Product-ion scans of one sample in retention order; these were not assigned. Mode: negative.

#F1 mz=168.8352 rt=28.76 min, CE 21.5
71.0485|9,112.0900|4,125.0958|100,168.8353|79

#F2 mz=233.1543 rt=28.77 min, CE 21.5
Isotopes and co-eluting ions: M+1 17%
83.0487|2,112.9842|5,137.0022|1,138.9988|17,158.8838|2,188.9419|4,200.9394|4,201.9401|4,233.1543|100

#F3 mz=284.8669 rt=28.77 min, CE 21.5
112.9841|27,158.8894|9,252.8768|100

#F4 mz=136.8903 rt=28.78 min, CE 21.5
82.0432|2,93.0329|10,93.0442|6,136.8904|100

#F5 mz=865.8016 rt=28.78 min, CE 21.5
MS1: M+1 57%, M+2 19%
243.8591|1,821.8166|2,865.8019|100

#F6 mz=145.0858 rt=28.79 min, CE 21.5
83.0488|8,99.0800|4,100.9321|37,101.0590|9,101.9321|3,115.9193|100,116.9193|9,116.9269|4,145.0858|5

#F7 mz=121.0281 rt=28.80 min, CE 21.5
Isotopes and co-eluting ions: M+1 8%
61.9868|4,70.9334|14,70.9371|5,121.0281|100

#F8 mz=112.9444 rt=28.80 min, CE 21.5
68.9942|100

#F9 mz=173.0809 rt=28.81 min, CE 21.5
59.0120|10,61.9866|17,70.9863|11,70.9905|23,76.9574|13,78.9531|14,111.0801|59,112.9843|48,128.9385|6,129.8780|34,156.8934|7,173.0809|100

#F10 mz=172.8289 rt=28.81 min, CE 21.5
69.9213|2,76.9574|9,78.9531|13,83.0490|2,111.0800|28,112.9842|16,128.8799|4,129.0907|3,129.8776|3,172.8298|100

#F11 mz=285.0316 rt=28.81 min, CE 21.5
112.9841|29,158.8894|8,252.8769|100

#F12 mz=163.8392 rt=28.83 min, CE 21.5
125.9668|2,163.8392|100

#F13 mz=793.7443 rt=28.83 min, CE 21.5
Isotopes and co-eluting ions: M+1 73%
69.0026|1,119.0009|1,249.9020|1,364.2016|1,467.1898|1,749.7634|1,793.7444|100

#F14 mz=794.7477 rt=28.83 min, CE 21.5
71.0891|7,71.0933|3,107.1184|1,126.0345|1,132.9590|1,135.0747|1,194.8055|1,398.7321|2,408.9033|1,464.5569|2,534.0864|1,750.7614|3,777.9915|2,794.7481|100

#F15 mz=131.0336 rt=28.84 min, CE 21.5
74.0586|35,85.0644|80,87.0436|100,99.9247|60,113.9249|79,131.0334|63

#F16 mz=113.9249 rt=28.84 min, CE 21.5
59.0487|4,68.9942|100,69.9975|82,113.9248|23

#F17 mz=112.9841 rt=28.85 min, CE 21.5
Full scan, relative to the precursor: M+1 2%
68.9942|100,112.9842|10

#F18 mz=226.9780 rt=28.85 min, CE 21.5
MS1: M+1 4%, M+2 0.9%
68.9942|7,112.9841|100

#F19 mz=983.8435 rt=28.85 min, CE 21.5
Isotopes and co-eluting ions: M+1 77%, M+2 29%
94.0257|1,225.0013|1,347.9862|1,439.1246|1,530.3254|1,787.5278|1,939.8492|2,983.8434|100

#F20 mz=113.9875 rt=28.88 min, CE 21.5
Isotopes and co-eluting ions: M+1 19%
59.0487|4,68.9942|100,69.9976|84,97.9296|4,113.9875|19

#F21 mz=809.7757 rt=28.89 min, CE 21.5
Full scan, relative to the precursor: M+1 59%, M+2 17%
89.9715|1,89.9778|6,765.7905|3,809.7753|100

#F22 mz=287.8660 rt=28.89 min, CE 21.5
161.8881|9,255.8487|4,255.8759|100,287.8665|5

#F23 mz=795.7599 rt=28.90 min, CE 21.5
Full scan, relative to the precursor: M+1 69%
70.4032|4,88.4145|1,88.4205|6,751.7732|3,795.7595|100

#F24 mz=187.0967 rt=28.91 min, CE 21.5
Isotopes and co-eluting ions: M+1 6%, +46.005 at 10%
77.8830|3,83.9227|3,84.0441|3,115.9195|4,125.0957|38,137.9786|3,142.8971|10,143.8975|15,158.8923|20,159.8927|21,187.0966|100

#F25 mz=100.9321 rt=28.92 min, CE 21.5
57.0331|3,62.9006|3,100.9320|100

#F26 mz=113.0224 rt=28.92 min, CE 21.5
68.9942|100

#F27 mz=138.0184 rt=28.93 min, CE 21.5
68.0633|3,70.8939|17,96.9588|4,108.0200|7,138.0184|100

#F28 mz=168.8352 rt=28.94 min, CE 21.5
71.0486|8,125.0589|5,125.0958|100,134.0748|4,168.8352|80

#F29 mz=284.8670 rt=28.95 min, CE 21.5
112.9842|25,158.8891|8,252.8770|100,284.8679|5

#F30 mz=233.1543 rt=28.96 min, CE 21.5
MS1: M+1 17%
70.0747|1,72.9306|1,83.0489|1,112.9842|4,119.9761|1,137.0036|2,138.9988|18,188.9422|4,200.9398|6,201.9401|5,202.9027|2,233.1543|100

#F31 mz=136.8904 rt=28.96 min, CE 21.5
93.0330|13,93.0442|6,136.8904|100

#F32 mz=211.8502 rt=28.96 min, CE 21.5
118.9228|12,179.8581|100,180.8581|43,211.8481|16

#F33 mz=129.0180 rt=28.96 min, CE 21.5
61.9869|19,70.8212|100,75.8392|15,92.2633|14,103.4467|17,104.7971|15,116.5023|14,129.0184|30

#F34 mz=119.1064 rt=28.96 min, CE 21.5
61.9867|54,100.9244|100,101.9227|41

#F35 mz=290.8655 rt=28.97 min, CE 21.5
164.8878|9,258.8756|100,290.8653|4

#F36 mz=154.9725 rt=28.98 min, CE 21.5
58.9899|12,60.9856|22,68.9942|16,112.9842|100

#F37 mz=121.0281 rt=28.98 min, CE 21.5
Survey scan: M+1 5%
71.0197|3,71.0239|7,94.0282|3,94.0984|2,121.0281|100

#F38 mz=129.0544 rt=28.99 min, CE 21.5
61.9868|21,71.0539|100,85.0280|27,101.0233|21

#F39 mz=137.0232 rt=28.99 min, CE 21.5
71.0028|100,93.0330|79,93.0443|27,137.0236|88

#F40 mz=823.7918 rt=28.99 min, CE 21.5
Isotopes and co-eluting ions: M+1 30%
250.1308|4,319.3508|4,679.0449|5,779.8100|7,823.7905|100

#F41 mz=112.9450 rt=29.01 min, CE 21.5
68.9942|100

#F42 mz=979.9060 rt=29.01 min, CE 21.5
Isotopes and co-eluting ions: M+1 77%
70.9724|3,70.9766|2,108.8741|2,108.8821|5,222.1008|1,388.4167|1,935.9162|2,979.9059|100

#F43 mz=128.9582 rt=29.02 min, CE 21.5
61.9869|73,85.0280|100,105.9000|50,117.0275|51

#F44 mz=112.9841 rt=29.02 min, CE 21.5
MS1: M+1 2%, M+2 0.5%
68.9942|100,112.9842|10

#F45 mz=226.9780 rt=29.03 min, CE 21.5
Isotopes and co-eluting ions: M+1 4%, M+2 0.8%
68.9942|7,112.9841|100

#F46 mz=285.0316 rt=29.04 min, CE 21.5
112.9840|22,158.8894|9,252.8768|100

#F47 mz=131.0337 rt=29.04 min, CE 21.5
63.9168|33,85.0644|41,87.0438|95,99.9244|34,113.9248|82,131.0337|100

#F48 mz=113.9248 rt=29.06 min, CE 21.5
59.0486|5,68.9942|99,69.9976|100,97.9298|4,113.9247|22

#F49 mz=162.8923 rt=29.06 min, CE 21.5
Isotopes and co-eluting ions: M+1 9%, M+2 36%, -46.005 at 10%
101.9224|4,118.9911|12,119.0480|9,162.8925|100

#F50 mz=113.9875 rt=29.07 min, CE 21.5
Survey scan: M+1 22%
57.0329|3,59.0485|4,68.9942|100,69.9975|90,113.9875|17

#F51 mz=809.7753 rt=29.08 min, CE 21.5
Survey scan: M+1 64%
80.9218|3,89.9775|5,196.9308|3,672.0348|3,756.8578|4,809.7749|100

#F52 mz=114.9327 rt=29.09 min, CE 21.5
50.0371|5,68.9942|91,75.0947|6,97.9299|9,99.9242|33,114.9327|100

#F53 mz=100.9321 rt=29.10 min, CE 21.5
99.9242|36,100.9243|54,100.9319|100,100.9446|75

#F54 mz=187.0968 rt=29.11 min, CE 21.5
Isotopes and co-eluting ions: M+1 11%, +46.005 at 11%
62.8967|3,88.0347|3,99.9243|5,115.9198|5,125.0958|52,142.8975|16,143.8977|15,158.8918|24,159.8928|23,187.0968|100

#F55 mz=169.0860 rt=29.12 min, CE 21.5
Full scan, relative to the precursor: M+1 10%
71.0487|9,75.8739|4,125.0595|7,125.0958|100,134.8643|5,169.0859|25

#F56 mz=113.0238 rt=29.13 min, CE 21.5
68.9942|100

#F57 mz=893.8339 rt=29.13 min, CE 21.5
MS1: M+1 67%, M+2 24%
266.2894|1,341.0620|1,371.3309|1,483.4592|1,543.4775|1,801.7179|1,849.8472|3,893.8331|100

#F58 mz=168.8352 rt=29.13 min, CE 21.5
71.0486|8,97.0647|4,125.0958|100,140.8593|4,168.8351|99

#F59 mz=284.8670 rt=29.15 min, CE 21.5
112.9842|21,158.8894|12,252.8769|100

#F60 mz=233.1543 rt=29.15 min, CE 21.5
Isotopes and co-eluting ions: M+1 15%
83.0485|2,112.9841|10,123.9835|2,138.9987|20,182.9122|2,188.9418|4,200.9393|5,201.9402|5,233.1543|100

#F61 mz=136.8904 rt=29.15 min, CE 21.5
93.0329|7,93.0442|6,108.0197|2,136.8905|100

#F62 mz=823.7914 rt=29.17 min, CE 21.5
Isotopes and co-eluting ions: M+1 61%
779.8004|3,823.7910|100

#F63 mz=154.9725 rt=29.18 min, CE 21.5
58.9899|13,60.9856|28,68.9942|20,112.9841|100,154.9723|3

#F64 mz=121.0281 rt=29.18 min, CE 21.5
54.5153|2,58.6972|2,69.6089|20,69.6132|9,70.2994|2,94.0285|2,97.2635|2,97.2694|2,116.7918|2,121.0281|100

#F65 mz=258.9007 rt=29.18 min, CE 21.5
99.9249|5,104.0970|5,108.0885|6,139.8758|6,164.8883|74,200.8582|100,258.9037|7

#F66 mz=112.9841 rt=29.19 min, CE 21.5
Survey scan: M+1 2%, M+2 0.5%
68.9942|100,112.9841|10

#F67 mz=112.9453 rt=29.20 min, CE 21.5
68.9942|100

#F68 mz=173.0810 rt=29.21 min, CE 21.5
59.0123|9,61.8868|5,61.9869|7,70.9740|33,78.9531|6,111.0799|49,112.9842|28,129.0909|10,129.8780|12,173.0808|100

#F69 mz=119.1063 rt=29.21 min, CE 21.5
61.9868|100,100.9240|67,101.9225|31

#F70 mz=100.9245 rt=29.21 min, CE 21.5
86.8904|5,90.1018|6,100.9244|100

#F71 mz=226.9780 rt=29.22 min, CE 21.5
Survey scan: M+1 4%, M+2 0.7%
68.9942|7,112.9842|100

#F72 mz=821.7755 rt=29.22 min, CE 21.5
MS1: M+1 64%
73.1000|1,351.2801|1,434.3939|1,487.5248|1,633.8092|1,821.7749|100

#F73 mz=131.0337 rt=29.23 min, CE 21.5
54.9034|19,85.0643|24,87.0435|100,99.9246|47,113.9248|51,131.0339|32

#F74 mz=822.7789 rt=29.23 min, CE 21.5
57.6847|2,70.2646|4,70.2687|20,91.4222|5,101.7050|3,250.5931|3,276.2170|3,822.7786|100

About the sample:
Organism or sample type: Solanum lycopersicum
Acquired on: Thermo Q Exactive Plus Orbitrap
Treatment: hypoxia (48 h waterlogging)
Extract: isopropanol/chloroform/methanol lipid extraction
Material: roots
Strain: Moneymaker
Method: C30 reversed phase, negative mode
Sample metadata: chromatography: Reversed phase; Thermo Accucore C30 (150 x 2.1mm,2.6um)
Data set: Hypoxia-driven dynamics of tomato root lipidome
